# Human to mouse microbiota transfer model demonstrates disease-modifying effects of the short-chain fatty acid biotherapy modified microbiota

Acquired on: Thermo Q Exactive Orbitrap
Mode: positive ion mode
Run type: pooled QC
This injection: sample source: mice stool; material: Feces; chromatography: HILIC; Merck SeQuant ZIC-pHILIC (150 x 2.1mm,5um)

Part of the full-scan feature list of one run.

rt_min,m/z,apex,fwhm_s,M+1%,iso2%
15.29,301.1518,2.8e7,17,-,-
15.30,331.1255,6.1e6,20,14,-
15.32,118.0953,6.1e6,7,-,-
15.35,118.1001,7.0e6,6,-,-
15.35,329.1724,6.4e6,21,21,-
15.38,118.0865,7.5e8,16,5,-
15.38,101.0599,7.8e7,15,6,-
15.38,104.0708,6.0e7,15,-,-
15.38,100.0759,3.5e7,16,7,-
15.39,266.1239,1.2e8,23,12,2
15.39,176.1035,7.1e7,15,8,-
15.39,494.2854,8.9e6,69,-,-
15.45,126.0222,3.4e7,16,3,6
15.47,198.0979,1.8e7,46,7,-
15.48,303.1305,3.0e7,19,14,-
15.48,493.2821,2.5e7,81,-,-
15.48,216.0638,1.5e7,15,7,-
15.48,495.2975,1.3e7,81,-,-
15.48,148.0972,7.1e6,15,-,-
15.51,184.0740,1.6e7,46,-,-
15.54,252.1084,1.1e7,21,-,-
15.54,321.1292,6.6e6,14,13,-
15.57,146.0816,7.6e7,24,7,-
15.60,434.1900,3.7e7,30,24,9
15.62,337.1610,6.3e6,20,-,-
15.64,275.1607,9.4e6,16,-,-
15.65,259.1407,3.0e7,15,12,-
15.65,197.0565,6.2e6,14,11,-
15.76,134.0815,5.2e7,14,6,-
15.77,164.0923,1.8e7,19,7,-
15.80,315.1556,3.7e7,28,17,-
15.82,371.1819,9.2e6,17,25,-
15.86,176.1036,1.2e8,15,7,-
15.86,159.0769,4.3e7,15,-,-
15.89,311.1608,6.1e6,15,-,-
15.91,192.1602,1.4e7,17,-,-
15.96,106.0501,1.4e7,15,-,-
16.02,303.1667,2.8e7,17,15,4
16.02,301.1513,1.1e7,54,-,-
16.03,230.1869,4.6e7,22,12,-
16.05,288.0940,8.6e6,160,14,-
16.06,281.1502,1.3e7,14,15,-
16.06,375.1764,8.2e6,16,26,-
16.08,218.1505,1.3e7,17,-,-
16.09,246.1567,1.0e7,23,11,12
16.13,360.1502,1.2e7,51,-,-
16.20,329.1720,9.2e6,15,20,-
16.20,365.1060,6.6e6,42,-,-
16.23,134.0815,4.4e7,14,6,-
16.23,116.0709,1.0e7,14,6,-
16.25,204.0985,6.4e6,23,-,-
16.43,383.2296,2.1e7,17,-,-
16.43,289.1510,1.3e7,16,-,-
16.45,262.1402,1.5e7,15,11,-
16.48,168.0297,2.6e7,19,8,-
16.53,276.1196,2.5e7,34,11,-
16.53,263.1607,1.0e7,18,13,-
16.54,297.1451,5.7e7,15,16,2
16.54,180.0872,1.1e7,44,8,-
16.57,369.2139,1.8e7,18,21,3
16.76,249.1451,1.1e7,28,11,-
16.79,391.1713,3.9e7,16,19,3
16.82,219.1346,4.1e7,14,9,1
16.88,247.1406,3.7e7,14,11,-
16.88,522.2041,9.4e6,38,23,-
16.89,448.2048,7.6e6,21,23,-
16.89,232.1411,6.0e6,21,-,-
16.91,162.0766,9.0e6,67,-,-
17.00,291.1671,2.1e7,15,12,-
17.06,265.1299,6.5e6,20,15,-
17.08,399.2248,6.9e6,16,26,-
17.09,319.1615,3.7e8,16,14,2
17.11,341.1442,1.1e7,18,-,-
17.12,349.1361,7.8e6,15,-,-
17.15,452.2249,8.7e6,20,-,-
17.15,187.1447,8.5e6,24,-,-
17.26,146.1543,7.1e6,23,-,-
17.38,309.1663,1.8e7,24,14,3
17.42,277.1514,9.4e6,15,12,-
17.46,357.1660,6.9e6,23,22,-
17.49,216.1476,1.1e7,16,-,-
17.57,301.1514,6.9e6,19,12,-
17.63,267.1708,1.2e7,38,-,-
17.70,205.1190,2.5e7,14,11,1
17.71,321.1775,1.4e7,14,13,3
17.73,276.1196,7.8e6,33,12,-
18.04,148.1335,6.2e8,22,8,-
18.27,246.1817,7.7e7,28,13,-
18.38,337.1724,3.9e7,21,14,3
18.63,247.1658,1.2e7,20,12,-
18.65,124.0872,1.6e7,30,7,-
18.74,375.2128,6.2e6,50,-,-
18.77,159.1497,1.0e7,27,10,-
19.06,351.1765,1.2e7,20,-,-
19.57,226.1555,5.1e7,29,12,-
19.64,315.1709,1.5e7,35,20,4
19.72,227.1760,9.1e6,377,-,-
19.77,212.1399,1.1e8,30,11,-
19.77,195.1134,1.4e7,29,13,-
19.83,340.7616,1.6e7,217,-,-
19.83,237.1604,1.6e7,41,-,-
19.88,145.1339,4.7e7,37,8,-
19.98,288.2287,8.8e6,18,-,-
19.99,375.1919,3.4e7,25,-,-
19.99,144.6181,2.2e7,19,2,-
20.01,341.2075,1.2e7,19,21,-
20.04,376.1954,7.6e6,26,-,-
20.06,252.1712,1.1e7,22,15,-
20.07,227.1396,2.1e7,52,-,-
20.13,137.6103,1.0e7,17,-,-
20.15,361.1974,8.8e6,24,-,-
20.15,357.1781,5.9e6,18,-,-
20.24,356.2184,7.7e6,21,22,-
20.26,309.1660,3.7e7,42,13,-
20.31,342.2025,7.1e6,30,-,-
20.35,294.1815,9.2e6,18,18,-
20.40,238.1554,2.1e7,19,13,-
20.40,151.6132,1.5e7,15,-,-
20.40,151.6158,1.1e7,14,-,-
20.40,151.6022,7.6e6,10,17,-
20.43,151.6259,1.5e9,15,16,-
20.43,340.2600,3.7e7,249,-,-
20.43,302.2442,2.0e7,14,17,-
20.46,151.6470,1.0e7,9,17,-
20.46,151.6085,7.6e6,11,16,-
20.46,151.6361,7.0e6,10,-,-
20.49,144.6181,2.7e7,15,-,-
20.49,253.1551,2.4e7,20,-,-
20.54,268.1659,6.0e6,37,14,-
20.70,104.1071,1.6e8,20,6,-
20.70,257.1501,2.6e7,21,-,-
20.70,367.2344,6.7e6,13,21,-
20.72,223.1447,1.4e7,15,-,-
20.72,302.1714,8.0e6,15,18,-
20.75,175.1446,1.5e7,12,10,-
20.75,114.0916,1.5e7,19,8,-
20.75,358.1978,1.1e7,28,-,-
20.75,331.1660,7.5e6,22,-,-
20.75,298.1759,7.5e6,16,18,-
20.76,131.1182,9.5e7,18,6,-
20.76,401.2511,6.3e6,10,-,-
20.78,116.1072,6.0e6,21,-,-
20.84,203.1509,6.2e7,16,9,-
20.84,292.1662,9.0e6,18,19,-
20.84,354.2027,6.5e6,28,-,-
20.86,328.1872,7.3e7,17,17,2
20.87,183.1134,7.7e6,22,10,-
20.92,391.1870,2.3e7,18,22,4
20.92,317.1709,1.3e7,19,16,-
20.93,266.1610,2.4e7,14,13,-
20.93,353.2188,1.8e7,12,17,-
20.93,414.2030,1.6e7,28,28,-
20.95,205.1553,1.8e7,14,11,2
20.97,343.1868,6.4e6,22,-,-
20.98,383.2291,9.4e6,11,-,-
20.98,137.6103,7.2e6,14,-,-
21.03,447.2571,2.8e7,12,21,3
21.06,388.2083,1.2e7,11,20,-
21.08,189.1604,6.8e7,12,10,1
21.08,400.2084,3.1e7,14,20,-
21.08,329.2189,2.8e7,10,17,2
21.08,313.1763,1.5e7,14,-,-
21.09,287.1605,1.8e7,20,12,-
21.11,209.1291,6.1e6,16,12,-
21.12,309.1662,2.7e7,19,12,-
21.12,418.2190,1.1e7,12,23,-
21.14,239.1395,1.4e8,14,12,1
21.14,365.1825,1.6e7,20,20,-
21.14,278.1504,7.6e6,16,21,-
21.17,344.1820,2.4e7,15,16,-
21.18,213.1240,1.4e8,19,11,-
21.18,311.1603,9.1e6,16,17,-
21.18,269.1501,8.3e6,39,-,-
21.20,243.1345,3.2e7,31,12,-
21.23,305.1614,1.1e7,18,19,-
21.29,314.1716,2.3e7,12,17,2
21.36,434.2141,2.9e7,11,21,-
21.37,299.1606,5.3e7,14,16,2
21.40,329.1711,1.2e7,22,17,-
21.42,333.1661,7.5e7,16,16,3
21.44,246.1817,4.9e7,14,12,1
21.44,273.1449,4.2e7,14,11,-
21.44,363.1766,2.0e7,17,17,-
21.45,133.0975,7.4e6,13,6,-
21.50,225.1239,1.1e7,20,-,-
21.50,301.1398,9.5e6,21,16,-
21.51,289.1516,8.4e6,18,12,-
21.58,319.1618,8.6e7,17,14,3
21.61,303.1553,2.2e8,15,14,-
21.61,407.1295,7.4e6,14,25,6
21.62,360.1650,7.0e6,29,20,-
21.67,161.1289,1.8e7,13,8,2
21.73,180.0872,9.9e6,34,8,-
21.75,259.1293,1.3e7,20,-,-
21.78,376.1721,6.6e6,16,18,-
21.89,349.1610,3.7e7,17,17,3
21.89,229.1189,2.4e7,21,11,-
21.97,289.1395,9.5e6,18,-,-
21.97,219.1345,8.5e6,25,9,-
21.99,319.1499,1.6e8,16,15,2
